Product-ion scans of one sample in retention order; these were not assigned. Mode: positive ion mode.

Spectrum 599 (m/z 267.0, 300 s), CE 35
{"ms2": [[224.1, 9], [225.1, 100], [226.0, 95], [227.0, 11], [242.3, 4], [242.9, 16], [243.9, 15], [244.8, 2]]}

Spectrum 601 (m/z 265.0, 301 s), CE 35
{"ms2": [[224.0, 100], [225.0, 18], [241.8, 19], [242.8, 4]]}

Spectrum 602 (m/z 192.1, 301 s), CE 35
{"ms2": [[150.0, 25], [151.0, 100], [152.1, 9]]}

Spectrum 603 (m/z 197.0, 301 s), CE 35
{"ms2": [[151.0, 100]]}

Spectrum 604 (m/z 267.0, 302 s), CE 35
{"ms2": [[224.9, 100], [226.0, 99], [227.0, 10], [242.3, 5], [242.9, 16], [243.8, 21], [244.9, 2]]}

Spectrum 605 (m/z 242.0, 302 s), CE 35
{"ms2": [[224.0, 100], [224.9, 3], [241.9, 8]]}

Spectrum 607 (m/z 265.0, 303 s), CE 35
{"ms2": [[223.9, 100], [225.0, 16], [241.8, 20], [242.9, 4]]}

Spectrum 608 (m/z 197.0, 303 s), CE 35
{"ms2": [[151.0, 100]]}

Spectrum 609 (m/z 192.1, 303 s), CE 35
{"ms2": [[150.0, 50], [151.0, 100], [152.0, 22]]}

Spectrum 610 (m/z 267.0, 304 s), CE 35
{"ms2": [[224.9, 100], [225.9, 91], [227.0, 11], [241.9, 2], [242.9, 16], [243.8, 16], [244.8, 2], [249.1, 3]]}

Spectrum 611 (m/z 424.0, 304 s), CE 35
{"ms2": [[310.0, 4], [311.0, 4], [382.9, 100], [383.9, 26], [400.5, 23], [401.5, 5]]}

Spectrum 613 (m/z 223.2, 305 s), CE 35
{"ms2": [[112.1, 100], [181.1, 3], [182.1, 4], [183.0, 17], [201.0, 3]]}

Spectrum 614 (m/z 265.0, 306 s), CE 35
{"ms2": [[224.0, 100], [225.0, 20], [241.8, 19], [242.9, 4]]}

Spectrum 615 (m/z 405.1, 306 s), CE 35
{"ms2": [[180.1, 2], [294.1, 100], [295.2, 33], [311.7, 18], [312.8, 6]]}

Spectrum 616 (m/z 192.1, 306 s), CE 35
{"ms2": [[150.0, 80], [151.0, 100], [152.0, 39]]}

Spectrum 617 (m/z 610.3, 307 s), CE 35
{"ms2": [[195.1, 16], [224.2, 2], [236.2, 8], [237.3, 3], [365.3, 14], [366.2, 6], [368.2, 8], [395.2, 3], [396.6, 10], [397.3, 86], [398.3, 22], [399.3, 4], [434.3, 4], [436.1, 13], [448.3, 100], [449.2, 23], [450.4, 5], [498.1, 4], [499.1, 4], [577.3, 19], [578.4, 9], [592.5, 4]]}

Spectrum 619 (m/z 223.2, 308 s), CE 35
{"ms2": [[112.1, 100], [181.1, 2], [182.2, 3], [183.1, 4]]}

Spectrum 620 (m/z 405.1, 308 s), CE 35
{"ms2": [[180.2, 2], [294.1, 100], [295.1, 36], [311.2, 3], [311.8, 14], [312.8, 4]]}

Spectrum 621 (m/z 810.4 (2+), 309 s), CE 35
{"ms2": [[308.3, 3], [666.1, 12], [680.1, 79], [681.1, 12], [722.7, 15], [723.5, 4], [727.7, 7], [736.6, 100], [737.5, 21], [779.6, 3], [788.1, 13], [789.0, 5], [793.3, 7], [793.9, 3], [994.4, 6], [1065.5, 13], [1066.5, 4], [1164.6, 17], [1165.5, 14], [1166.7, 4], [1221.5, 7], [1222.6, 5]]}

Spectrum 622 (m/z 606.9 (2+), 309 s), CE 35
{"ms2": [[201.1, 5], [363.5, 9], [364.3, 5], [365.4, 4], [393.3, 6], [395.3, 100], [396.4, 23], [397.4, 4], [494.0, 33], [494.9, 23], [496.1, 45], [497.0, 6], [561.9, 4], [567.6, 41], [568.9, 19], [569.7, 5], [574.9, 12], [587.0, 7], [588.3, 4], [590.2, 3], [592.6, 4], [593.4, 3]]}

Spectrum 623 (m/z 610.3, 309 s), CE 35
{"ms2": [[195.1, 14], [224.3, 3], [236.2, 9], [365.1, 14], [366.3, 3], [368.3, 10], [369.4, 2], [395.4, 3], [397.2, 100], [398.3, 24], [399.5, 4], [434.2, 3], [436.2, 10], [437.2, 3], [448.3, 97], [449.3, 27], [450.3, 3], [577.3, 24], [578.4, 10], [591.4, 3], [592.5, 3], [593.4, 2]]}

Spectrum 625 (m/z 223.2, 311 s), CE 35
{"ms2": [[112.1, 100], [183.0, 2]]}

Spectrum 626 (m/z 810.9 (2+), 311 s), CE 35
{"ms2": [[538.5, 4], [665.9, 12], [666.6, 12], [680.1, 52], [681.1, 12], [722.7, 18], [723.5, 6], [728.1, 5], [736.6, 100], [737.5, 16], [738.2, 6], [788.1, 16], [789.2, 3], [793.3, 9], [994.6, 5], [1065.6, 12], [1066.5, 6], [1164.6, 20], [1165.6, 12], [1166.9, 4], [1221.6, 12], [1222.6, 4]]}

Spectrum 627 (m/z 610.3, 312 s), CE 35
{"ms2": [[174.2, 3], [192.2, 3], [195.2, 17], [224.2, 3], [236.2, 6], [348.3, 3], [365.3, 15], [366.3, 5], [368.1, 11], [396.4, 8], [397.3, 97], [398.3, 26], [399.3, 3], [404.2, 4], [436.2, 14], [448.2, 100], [449.3, 26], [450.2, 5], [577.3, 24], [578.3, 6], [591.4, 3], [592.4, 4]]}

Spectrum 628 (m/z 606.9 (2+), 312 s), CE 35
{"ms2": [[195.2, 10], [201.2, 4], [212.2, 3], [215.4, 3], [228.3, 5], [289.2, 3], [347.5, 5], [363.0, 9], [363.6, 4], [393.0, 4], [394.2, 5], [395.3, 100], [396.3, 30], [397.3, 5], [495.4, 6], [552.4, 7], [567.5, 25], [568.6, 9], [574.9, 12], [584.7, 4], [589.3, 3], [593.1, 11]]}

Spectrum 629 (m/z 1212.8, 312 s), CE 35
{"ms2": [[665.4, 13], [666.6, 5], [875.5, 2], [1043.7, 4], [1100.9, 10], [1101.6, 100], [1102.4, 10], [1180.7, 4]]}

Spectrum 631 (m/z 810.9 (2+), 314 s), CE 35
{"ms2": [[456.4, 3], [666.1, 21], [680.1, 65], [681.2, 13], [722.7, 16], [723.5, 4], [727.9, 9], [736.6, 100], [737.6, 24], [780.5, 4], [787.9, 11], [788.7, 8], [793.1, 11], [794.3, 3], [994.5, 5], [1065.5, 8], [1066.6, 4], [1164.5, 20], [1165.6, 11], [1166.7, 4], [1221.7, 11], [1222.8, 4]]}

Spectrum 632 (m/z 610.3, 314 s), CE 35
{"ms2": [[174.2, 3], [195.1, 15], [196.1, 2], [224.1, 3], [236.2, 7], [365.2, 11], [366.3, 4], [368.3, 12], [369.3, 3], [380.3, 2], [396.4, 6], [397.3, 88], [398.3, 28], [434.2, 3], [436.2, 14], [448.2, 100], [449.3, 25], [450.3, 3], [577.4, 21], [578.4, 6], [592.4, 4], [593.4, 3]]}

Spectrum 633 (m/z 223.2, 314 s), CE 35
{"ms2": [[112.1, 100], [177.1, 3], [207.1, 8]]}

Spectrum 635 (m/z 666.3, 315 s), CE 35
{"ms2": [[210.1, 2], [288.2, 7], [306.2, 8], [307.4, 3], [324.2, 38], [325.2, 9], [342.1, 3], [414.0, 2], [432.5, 2], [450.4, 3], [468.3, 4], [469.3, 3], [486.1, 100], [487.2, 15], [504.3, 7], [594.3, 3], [630.2, 5]]}

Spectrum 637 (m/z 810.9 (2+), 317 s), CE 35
{"ms2": [[308.2, 5], [421.3, 5], [665.8, 11], [666.5, 13], [680.1, 89], [681.1, 20], [722.7, 22], [723.5, 7], [727.8, 10], [736.4, 94], [737.1, 100], [738.1, 6], [788.1, 30], [793.3, 6], [794.0, 6], [994.5, 6], [1065.6, 12], [1164.6, 29], [1165.6, 20], [1166.7, 7], [1221.6, 15], [1222.7, 9]]}

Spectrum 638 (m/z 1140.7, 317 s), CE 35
{"ms2": [[1010.6, 6], [1011.7, 3], [1053.7, 4], [1054.6, 3], [1081.7, 100], [1082.7, 52], [1083.6, 29], [1084.8, 5], [1111.7, 2], [1121.7, 44], [1122.7, 29], [1123.7, 9], [1124.7, 4]]}

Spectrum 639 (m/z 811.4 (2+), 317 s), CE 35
{"ms2": [[308.3, 3], [665.9, 10], [666.7, 8], [671.4, 3], [679.8, 31], [680.6, 31], [681.6, 6], [722.7, 16], [727.8, 7], [736.6, 100], [737.6, 20], [788.1, 22], [789.2, 4], [793.7, 10], [994.5, 5], [1065.5, 8], [1066.6, 4], [1164.6, 17], [1165.6, 12], [1166.7, 5], [1221.7, 8], [1222.8, 5]]}

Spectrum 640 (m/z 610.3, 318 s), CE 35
{"ms2": [[174.2, 3], [195.2, 15], [224.3, 3], [236.2, 8], [336.4, 3], [365.4, 15], [366.3, 5], [368.2, 10], [380.3, 2], [396.4, 7], [397.3, 98], [398.3, 27], [399.3, 2], [436.2, 11], [437.4, 2], [448.3, 100], [449.3, 22], [450.3, 3], [577.3, 18], [578.4, 9], [591.5, 3], [592.4, 4]]}

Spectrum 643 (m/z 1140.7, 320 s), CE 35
{"ms2": [[1010.6, 3], [1011.5, 2], [1053.7, 4], [1081.7, 100], [1082.7, 52], [1083.7, 20], [1084.7, 6], [1111.6, 3], [1112.8, 2], [1121.7, 38], [1122.7, 19], [1123.7, 9]]}

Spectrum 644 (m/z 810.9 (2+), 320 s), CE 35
{"ms2": [[308.3, 3], [666.2, 13], [679.6, 6], [680.2, 49], [681.0, 14], [722.7, 20], [723.6, 6], [727.4, 5], [736.6, 100], [737.6, 24], [788.0, 9], [788.7, 12], [793.2, 8], [793.9, 4], [1065.5, 8], [1066.4, 4], [1164.5, 16], [1165.5, 16], [1166.6, 6], [1221.6, 9], [1222.6, 6], [1223.6, 3]]}

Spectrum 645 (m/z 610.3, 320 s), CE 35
{"ms2": [[195.1, 17], [224.3, 4], [235.7, 3], [236.4, 5], [365.3, 13], [366.4, 7], [368.3, 11], [369.4, 5], [395.3, 4], [396.5, 12], [397.3, 94], [398.3, 23], [399.3, 4], [413.3, 3], [436.3, 14], [437.3, 4], [448.3, 100], [449.3, 26], [510.9, 5], [577.4, 25], [578.3, 10], [592.4, 4]]}

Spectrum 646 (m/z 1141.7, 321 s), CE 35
{"ms2": [[1010.7, 4], [1011.7, 4], [1053.7, 3], [1054.6, 2], [1081.7, 100], [1082.7, 61], [1083.7, 25], [1084.7, 8], [1112.7, 3], [1121.6, 36], [1122.7, 26], [1123.8, 11], [1124.8, 4]]}

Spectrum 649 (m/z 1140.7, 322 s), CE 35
{"ms2": [[1010.6, 4], [1011.6, 3], [1053.6, 4], [1054.7, 2], [1081.6, 100], [1082.7, 61], [1083.7, 22], [1084.7, 7], [1111.6, 3], [1121.7, 39], [1122.7, 21], [1123.7, 9], [1124.8, 3]]}

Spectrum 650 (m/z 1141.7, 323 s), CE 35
{"ms2": [[1010.7, 6], [1011.7, 3], [1053.7, 3], [1081.6, 100], [1082.7, 56], [1083.7, 24], [1084.7, 7], [1112.8, 2], [1121.7, 36], [1122.7, 28], [1123.7, 10], [1124.7, 3]]}

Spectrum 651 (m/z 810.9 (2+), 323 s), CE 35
{"ms2": [[644.4, 9], [666.1, 29], [680.1, 90], [680.9, 13], [722.4, 18], [723.1, 30], [726.5, 28], [727.6, 12], [728.4, 22], [736.3, 72], [737.0, 100], [737.9, 20], [767.2, 13], [788.4, 23], [793.5, 12], [1065.5, 15], [1066.7, 11], [1164.5, 46], [1165.6, 22], [1166.6, 11], [1221.7, 20], [1222.7, 11]]}

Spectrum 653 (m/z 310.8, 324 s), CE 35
{"ms2": [[175.0, 80], [177.0, 6], [204.1, 11], [209.1, 5], [212.9, 100], [223.0, 9], [224.1, 4], [225.2, 11], [226.2, 3], [227.1, 3], [244.2, 8], [245.2, 4], [246.2, 28], [247.1, 4], [267.0, 5], [268.0, 13], [270.1, 5], [282.0, 38], [283.1, 5], [284.2, 13], [291.2, 3], [293.0, 3]]}

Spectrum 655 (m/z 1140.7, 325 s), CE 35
{"ms2": [[1010.6, 4], [1011.7, 3], [1053.7, 6], [1054.5, 4], [1081.7, 100], [1082.7, 53], [1083.7, 22], [1084.7, 5], [1111.5, 3], [1112.7, 2], [1121.7, 37], [1122.7, 21], [1123.7, 9], [1124.7, 3]]}

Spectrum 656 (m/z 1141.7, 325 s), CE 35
{"ms2": [[879.6, 2], [1010.6, 5], [1011.7, 2], [1053.6, 4], [1054.8, 3], [1081.7, 100], [1082.7, 59], [1083.7, 27], [1084.6, 6], [1111.6, 3], [1121.7, 38], [1122.7, 28], [1123.7, 9], [1124.8, 3]]}

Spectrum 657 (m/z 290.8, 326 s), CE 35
{"ms2": [[123.0, 2], [206.8, 100]]}

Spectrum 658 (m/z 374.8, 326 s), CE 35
{"ms2": [[290.8, 100], [308.0, 26]]}

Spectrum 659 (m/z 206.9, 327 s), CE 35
{"ms2": [[122.9, 100]]}

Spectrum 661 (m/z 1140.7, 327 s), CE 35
{"ms2": [[1010.7, 4], [1011.7, 2], [1053.7, 4], [1054.6, 3], [1055.6, 2], [1081.7, 100], [1082.6, 55], [1083.6, 20], [1084.7, 4], [1111.7, 2], [1121.7, 34], [1122.7, 20], [1123.7, 8], [1124.7, 3]]}

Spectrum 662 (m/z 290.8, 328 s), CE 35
{"ms2": [[122.9, 3], [206.9, 100]]}

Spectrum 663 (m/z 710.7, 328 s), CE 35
{"ms2": [[290.8, 12], [374.7, 2], [458.5, 36], [542.5, 100], [543.4, 3], [604.7, 3], [626.3, 21]]}

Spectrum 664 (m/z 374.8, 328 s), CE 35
{"ms2": [[290.8, 100], [308.0, 22]]}

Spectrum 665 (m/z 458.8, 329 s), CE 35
{"ms2": [[206.9, 15], [290.8, 100], [291.8, 2], [374.6, 23]]}

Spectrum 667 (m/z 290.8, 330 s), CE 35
{"ms2": [[123.0, 3], [206.9, 100]]}

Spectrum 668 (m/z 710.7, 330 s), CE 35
{"ms2": [[290.8, 10], [374.7, 3], [458.6, 29], [542.5, 100], [543.6, 3], [544.6, 7], [574.5, 2], [604.0, 2], [604.6, 11], [626.4, 29], [650.6, 4]]}

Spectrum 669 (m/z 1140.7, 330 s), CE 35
{"ms2": [[1010.6, 5], [1011.5, 2], [1053.8, 4], [1054.7, 4], [1081.6, 100], [1082.7, 58], [1083.7, 21], [1084.8, 7], [1111.7, 3], [1121.7, 38], [1122.6, 26], [1123.7, 10], [1124.7, 3]]}

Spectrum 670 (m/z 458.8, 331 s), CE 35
{"ms2": [[206.9, 17], [290.8, 100], [374.6, 24]]}

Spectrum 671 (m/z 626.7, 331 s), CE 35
{"ms2": [[291.0, 4], [458.6, 22], [460.7, 4], [520.5, 8], [542.5, 100], [543.6, 3], [580.5, 2]]}

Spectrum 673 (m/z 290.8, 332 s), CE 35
{"ms2": [[123.0, 3], [206.9, 100]]}

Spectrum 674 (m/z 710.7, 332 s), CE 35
{"ms2": [[290.8, 13], [374.9, 4], [458.6, 29], [502.7, 2], [542.5, 100], [543.5, 4], [544.5, 8], [574.6, 3], [590.5, 3], [604.6, 18], [624.9, 2], [626.3, 30], [646.5, 3], [650.6, 6]]}

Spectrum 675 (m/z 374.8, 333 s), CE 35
{"ms2": [[290.8, 100], [308.0, 9], [314.9, 4]]}

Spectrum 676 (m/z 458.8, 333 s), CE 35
{"ms2": [[206.9, 15], [290.8, 100], [374.6, 24]]}

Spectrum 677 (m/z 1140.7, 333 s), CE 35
{"ms2": [[1010.7, 6], [1011.5, 3], [1053.7, 3], [1054.6, 4], [1081.7, 100], [1082.7, 52], [1083.7, 23], [1084.7, 6], [1111.6, 3], [1121.7, 34], [1122.6, 23], [1123.7, 10], [1124.7, 3]]}

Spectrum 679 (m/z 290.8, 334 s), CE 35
{"ms2": [[122.9, 3], [206.9, 100], [207.9, 2]]}

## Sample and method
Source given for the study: Solanum melongena
Acquired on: LTQ-FT (Thermo Fisher Scientific)
This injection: cultivar: Senryounigou; organism: Solanum melongena; tissue: peel of fruit
Data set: Comparison of metabolites among eggplant fruit tissues
Repository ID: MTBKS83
